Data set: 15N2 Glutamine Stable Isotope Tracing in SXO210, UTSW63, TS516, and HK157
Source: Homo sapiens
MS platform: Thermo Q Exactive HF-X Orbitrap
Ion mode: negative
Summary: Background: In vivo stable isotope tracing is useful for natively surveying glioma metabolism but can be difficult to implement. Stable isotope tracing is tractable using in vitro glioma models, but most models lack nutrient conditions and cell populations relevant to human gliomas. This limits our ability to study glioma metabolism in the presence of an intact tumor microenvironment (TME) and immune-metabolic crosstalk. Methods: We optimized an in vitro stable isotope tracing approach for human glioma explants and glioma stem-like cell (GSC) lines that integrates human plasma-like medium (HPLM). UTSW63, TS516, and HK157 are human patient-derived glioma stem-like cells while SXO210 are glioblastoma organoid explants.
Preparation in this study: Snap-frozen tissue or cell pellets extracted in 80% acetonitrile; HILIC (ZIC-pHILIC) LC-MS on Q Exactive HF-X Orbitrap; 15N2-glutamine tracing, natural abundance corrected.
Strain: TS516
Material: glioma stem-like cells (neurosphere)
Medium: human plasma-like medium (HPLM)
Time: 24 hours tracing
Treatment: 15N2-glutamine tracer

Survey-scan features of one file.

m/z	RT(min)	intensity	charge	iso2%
384.986	14.06	3.7e4	-	-
181.018	14.06	3.5e4	-	-
124.040	14.08	7.7e4	-	-
385.111	14.08	4.8e4	-	-
169.030	14.10	8.9e4	-	-
155.004	14.10	8.7e4	-	-
292.904	14.10	6.3e4	-	-
384.959	14.10	5.6e4	-	-
119.059	14.10	5.2e4	-	-
452.884	14.10	4.4e4	-	-
408.899	14.12	1.8e5	-	-
234.999	14.12	3.9e4	-	-
654.846	14.12	3.8e4	-	-
162.982	14.12	3.7e4	-	-
210.931	14.14	1.7e5	-	-
238.993	14.14	5.6e4	-	-
99.009	14.14	4.6e4	-	-
168.949	14.16	6.5e4	-	-
384.834	14.16	4.3e4	-	-
200.912	14.16	3.7e4	-	-
168.031	14.16	3.5e4	-	-
156.991	14.18	6.5e5	-	-
96.977	14.18	4.1e4	-	-
168.994	14.20	4.1e4	-	-
109.040	14.20	3.7e4	-	-
73.041	14.20	3.6e4	-	-
141.013	14.22	4.3e4	-	-
87.047	14.22	3.7e4	-	-
194.910	14.24	5.3e4	-	-
217.029	14.26	2.2e5	-	-
556.869	14.26	8.3e4	-	-
251.947	14.26	6.7e4	-	-
105.019	14.26	3.6e4	-	-
94.993	14.28	4.9e5	-	-
310.914	14.28	2.9e5	-	-
430.860	14.28	6.9e4	-	-
161.045	14.28	5.0e4	-	-
454.873	14.28	4.6e4	-	-
224.846	14.29	4.9e4	-	-
119.037	14.29	4.4e4	-	-
119.011	14.29	4.3e4	-	-
141.048	14.29	4.1e4	-	-
196.970	14.31	1.4e5	-	-
526.848	14.31	5.4e4	-	-
566.840	14.33	4.9e4	-	-
179.059	14.33	3.5e4	-	-
156.991	14.35	6.7e5	-	-
178.972	14.37	4.3e4	-	-
292.958	14.39	2.2e5	-	-
180.017	14.39	1.0e5	-	-
127.015	14.39	8.3e4	-	-
252.944	14.39	4.5e4	-	-
94.030	14.39	3.5e4	-	-
156.991	14.43	6.5e5	-	-
214.981	14.43	4.1e5	-	-
154.947	14.43	3.7e5	-	-
256.991	14.43	3.4e5	-	-
101.024	14.43	2.1e5	1	-
286.912	14.43	9.4e4	-	-
76.970	14.43	8.7e4	-	-
484.879	14.43	8.0e4	-	-
142.996	14.43	6.4e4	-	-
172.970	14.45	3.8e5	-	-
121.031	14.45	1.1e5	-	-
141.048	14.45	4.9e4	-	-
136.015	14.47	4.7e5	-	-
154.960	14.47	2.4e5	-	-
330.921	14.47	1.5e5	-	-
438.899	14.49	7.4e4	-	-
214.926	14.49	4.0e4	-	-
329.924	14.51	1.9e5	1	-
237.091	14.51	4.2e4	-	-
294.993	14.51	3.9e4	-	-
384.834	14.51	3.8e4	-	-
92.011	14.57	6.3e5	-	-
169.029	14.57	1.5e5	-	-
384.943	14.66	5.3e4	-	-
96.969	14.66	3.5e4	-	-
386.118	14.68	3.7e4	-	-
384.956	14.70	6.1e5	-	-
385.015	14.70	1.3e5	-	-
384.826	14.72	2.2e5	-	-
168.996	14.74	1.4e5	-	-
362.970	14.74	1.2e5	-	-
385.009	14.76	1.9e5	-	-
224.843	14.76	1.3e5	-	-
196.984	14.78	3.9e5	-	-
246.981	14.78	1.5e5	-	-
402.084	14.78	1.3e5	1	-
334.974	14.78	1.2e5	-	-
164.065	14.78	6.6e4	-	-
85.004	14.78	5.8e4	-	-
77.634	14.78	3.4e4	-	-
240.059	14.80	4.9e5	-	-
224.028	14.80	3.7e5	-	-
96.244	14.80	2.7e5	-	-
91.022	14.80	2.5e5	-	-
225.025	14.80	2.3e5	-	-
313.078	14.80	2.0e5	-	-
96.245	14.80	1.7e5	-	-
270.078	14.80	1.5e5	-	-
98.025	14.80	1.5e5	-	-
400.966	14.80	1.0e5	-	-
78.919	14.80	1.0e5	-	-
84.009	14.80	9.4e4	-	-
300.891	14.80	5.0e4	-	-
223.023	14.80	4.8e4	-	-
72.993	14.80	4.6e4	-	-
101.058	14.80	4.0e4	-	-
165.986	14.82	6.2e5	-	-
196.059	14.82	5.9e5	1	8
76.988	14.82	4.2e5	-	-
80.917	14.82	1.3e5	-	-
73.017	14.82	1.3e5	-	-
224.031	14.82	1.1e5	-	-
83.025	14.82	1.1e5	-	-
116.997	14.82	9.6e4	-	-
149.009	14.82	7.9e4	-	-
87.009	14.82	7.4e4	-	-
93.018	14.82	6.3e4	-	-
346.975	14.82	5.6e4	-	-
85.029	14.82	5.3e4	-	-
101.024	14.82	4.4e4	-	-
396.004	14.82	3.9e4	-	-
383.934	14.82	3.9e4	-	-
226.025	14.82	3.5e4	-	-
239.064	14.83	3.4e4	-	-
169.000	14.91	2.6e5	-	-
101.061	14.95	6.9e5	-	-
76.988	14.97	3.9e5	-	-
385.010	14.97	1.6e5	-	-
75.009	14.97	1.1e5	-	-
84.009	14.97	8.3e4	-	-
314.078	14.97	4.7e4	-	-
241.063	14.97	4.6e4	-	-
224.844	14.99	1.4e5	-	-
74.991	14.99	4.1e4	-	-
169.001	15.01	2.3e5	-	-
197.059	15.01	6.9e4	-	-
297.047	15.03	9.6e4	-	-
384.834	15.05	6.5e5	-	-
237.080	15.05	1.9e5	-	-
75.962	15.05	7.7e4	-	-
346.974	15.05	4.9e4	-	-
198.056	15.05	3.7e4	-	-
169.001	15.11	2.5e5	-	-
168.687	15.11	3.5e4	-	-
169.001	15.13	2.5e5	-	-
184.984	15.17	3.6e4	-	-
234.985	15.21	3.8e4	-	-
384.931	15.22	1.6e5	-	-
87.045	15.24	5.1e5	-	-
384.835	15.26	3.1e5	-	-
76.970	15.26	2.6e5	-	-
168.976	15.26	2.0e5	-	-
386.957	15.26	3.4e4	-	-
134.047	15.38	3.4e4	-	-
94.963	15.42	1.2e5	-	-
384.990	15.44	3.3e5	-	-
237.080	15.44	1.4e5	-	-
240.063	15.44	9.2e4	-	-
102.019	15.44	8.3e4	-	-
149.009	15.44	8.3e4	-	-
116.035	15.44	7.0e4	-	-
169.566	15.44	5.0e4	-	-
196.970	15.44	4.6e4	-	-
168.415	15.44	3.8e4	-	-
77.969	15.44	3.6e4	-	-
385.114	15.46	6.6e5	1	-
165.986	15.46	3.9e5	-	-
115.076	15.46	3.2e5	-	-
386.977	15.46	3.0e5	-	-
169.000	15.46	2.6e5	-	-
196.984	15.46	2.5e5	-	-
76.988	15.46	2.2e5	-	-
86.025	15.46	2.1e5	-	-
224.028	15.46	1.8e5	-	-
240.059	15.46	1.7e5	-	-
84.009	15.46	1.7e5	-	-
92.025	15.46	1.5e5	-	-
246.981	15.46	1.3e5	-	-
313.078	15.46	1.3e5	-	-
154.959	15.46	1.2e5	-	-
125.035	15.46	1.0e5	-	-
107.036	15.46	7.7e4	-	-
88.004	15.46	7.6e4	-	-
112.999	15.46	7.0e4	-	-
85.004	15.46	6.9e4	-	-
93.009	15.46	6.7e4	-	-
154.062	15.46	4.9e4	-	-
150.031	15.46	4.4e4	-	-
77.634	15.46	4.4e4	-	-
384.959	15.48	6.9e5	-	-
165.040	15.48	3.0e5	-	-
168.996	15.48	2.6e5	-	-
384.994	15.48	2.1e5	-	-
96.009	15.48	1.7e5	-	-
224.845	15.48	1.6e5	-	-
165.019	15.48	1.4e5	-	-
107.025	15.48	1.3e5	-	-
164.061	15.48	1.3e5	-	-
263.035	15.48	1.3e5	-	-
111.020	15.48	1.2e5	-	-
74.025	15.48	8.8e4	-	-
145.052	15.48	8.7e4	-	-
94.998	15.48	7.9e4	-	-
225.007	15.48	7.6e4	-	-
113.035	15.48	6.8e4	-	-
72.009	15.48	6.6e4	-	-
164.046	15.48	4.5e4	-	-
139.051	15.48	4.3e4	-	-
136.943	15.48	3.7e4	-	-
168.687	15.48	3.7e4	-	-
168.994	15.49	3.6e5	-	-
168.977	15.49	2.7e5	-	-
169.004	15.49	1.9e5	-	-
168.973	15.49	1.7e5	-	-
148.051	15.49	1.3e5	-	-
385.023	15.49	1.1e5	-	-
105.046	15.49	1.1e5	-	-
110.036	15.49	1.0e5	-	-
95.025	15.49	1.0e5	-	-
78.959	15.49	9.9e4	-	-
384.916	15.49	9.1e4	3	-
120.056	15.49	7.6e4	-	-
121.029	15.49	7.2e4	-	-
96.985	15.49	6.4e4	-	-
297.047	15.49	6.2e4	-	-
134.047	15.49	5.8e4	-	-
300.892	15.49	5.2e4	-	-
384.691	15.49	5.1e4	-	-
299.026	15.49	4.7e4	-	-
178.030	15.49	4.6e4	-	-
110.024	15.49	3.9e4	-	-
134.973	15.49	3.7e4	-	-
126.017	15.51	7.2e5	-	-
109.040	15.51	4.9e5	-	-
91.030	15.51	3.1e5	-	-
169.001	15.51	2.9e5	-	-
98.025	15.51	2.6e5	-	-
242.985	15.51	1.9e5	-	-
82.030	15.51	1.7e5	-	-
132.056	15.51	1.7e5	-	-
102.064	15.51	1.6e5	-	-
384.925	15.51	1.3e5	-	-
167.020	15.51	1.2e5	-	-
136.051	15.51	1.1e5	-	-
130.041	15.51	9.7e4	-	-
99.020	15.51	9.4e4	-	-
184.961	15.51	9.3e4	-	-
137.035	15.51	8.9e4	-	-
88.040	15.51	8.4e4	-	-
138.941	15.51	8.1e4	-	-
150.067	15.51	7.9e4	-	-
122.967	15.51	6.9e4	-	-
100.004	15.51	6.8e4	-	-
212.075	15.51	6.3e4	-	-
184.984	15.51	5.6e4	-	-
244.982	15.51	5.5e4	-	-
143.071	15.51	4.8e4	-	-
175.062	15.51	4.5e4	-	-
157.051	15.51	4.4e4	-	-
74.991	15.51	3.5e4	-	-
182.964	15.53	2.4e5	-	-
95.980	15.53	2.3e5	-	-
134.036	15.53	1.5e5	-	-
122.036	15.53	1.4e5	-	-
97.041	15.53	1.1e5	-	-
241.039	15.53	1.1e5	-	-
124.051	15.53	1.0e5	-	-
165.058	15.53	1.0e5	-	-
108.020	15.53	9.8e4	-	-
101.024	15.53	9.4e4	-	-
117.019	15.53	9.2e4	-	-
100.040	15.53	8.1e4	-	-
114.019	15.53	7.9e4	-	-
138.067	15.53	7.4e4	-	-
180.017	15.53	7.1e4	-	-
156.001	15.53	6.8e4	-	-
299.002	15.53	6.3e4	-	-
325.184	15.53	5.7e4	-	-
133.052	15.53	5.6e4	-	-
284.267	15.53	5.5e4	-	-
150.988	15.53	5.3e4	-	-
330.859	15.53	5.3e4	-	-
101.042	15.53	5.3e4	-	-
146.987	15.53	4.4e4	-	-
99.009	15.53	4.2e4	-	-
251.947	15.53	4.0e4	-	-
224.842	15.55	1.3e5	-	-
87.009	15.55	1.1e5	-	-
256.236	15.55	9.0e4	-	-
129.092	15.55	8.9e4	-	-
164.011	15.55	8.2e4	-	-
392.863	15.55	8.2e4	-	-
75.009	15.55	7.9e4	-	-
72.993	15.55	6.1e4	-	-
109.004	15.55	4.9e4	-	-
220.887	15.55	4.9e4	-	-
156.998	15.55	4.7e4	-	-
212.979	15.55	4.4e4	-	-
142.051	15.55	3.7e4	-	-
